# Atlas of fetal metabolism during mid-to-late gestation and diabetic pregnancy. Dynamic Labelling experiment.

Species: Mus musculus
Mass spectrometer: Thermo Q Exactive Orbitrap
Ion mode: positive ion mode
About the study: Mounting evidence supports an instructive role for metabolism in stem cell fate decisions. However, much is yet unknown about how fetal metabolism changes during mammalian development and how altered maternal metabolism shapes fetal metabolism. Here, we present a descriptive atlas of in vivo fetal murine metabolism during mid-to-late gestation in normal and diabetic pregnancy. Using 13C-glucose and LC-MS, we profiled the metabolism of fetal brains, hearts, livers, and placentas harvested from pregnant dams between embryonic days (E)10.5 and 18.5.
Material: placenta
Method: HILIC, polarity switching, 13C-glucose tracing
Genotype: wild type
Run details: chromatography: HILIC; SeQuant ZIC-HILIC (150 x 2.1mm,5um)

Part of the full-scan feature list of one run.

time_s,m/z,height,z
1310,88.0761,8.3e4,-
1310,220.1816,6.4e3,-
1310,173.0167,5.4e3,-
1310,434.8687,3.5e3,-
1310,415.8870,3.3e3,-
1310,432.8879,3.0e3,-
1313,423.1816,7.2e3,-
1313,317.9333,4.5e3,-
1313,124.0757,3.9e3,-
1313,231.1336,3.6e3,-
1313,687.9237,3.5e3,-
1313,206.0667,3.3e3,-
1317,212.1053,4.5e4,-
1317,294.9299,8.3e3,-
1317,156.0025,6.9e3,-
1317,112.0758,6.3e3,-
1317,212.1144,5.9e3,-
1317,329.9545,5.6e3,-
1317,259.9638,4.4e3,-
1317,377.9330,4.1e3,-
1317,594.8062,3.9e3,-
1317,228.1228,3.8e3,-
1320,104.0708,9.0e4,-
1320,198.0007,5.2e4,-
1320,155.9901,2.5e4,-
1320,274.9934,2.4e4,-
1320,212.0810,2.0e4,-
1320,234.9511,8.8e3,-
1320,277.0942,4.9e3,-
1320,154.0530,4.4e3,-
1320,410.0168,4.3e3,-
1320,468.8532,3.9e3,-
1320,294.2055,3.4e3,-
1320,316.9494,3.4e3,-
1320,153.0657,2.9e3,-
1323,338.9070,1.5e4,-
1323,216.9532,8.5e3,-
1323,545.9971,7.6e3,-
1323,275.9228,4.9e3,-
1323,213.1230,4.6e3,-
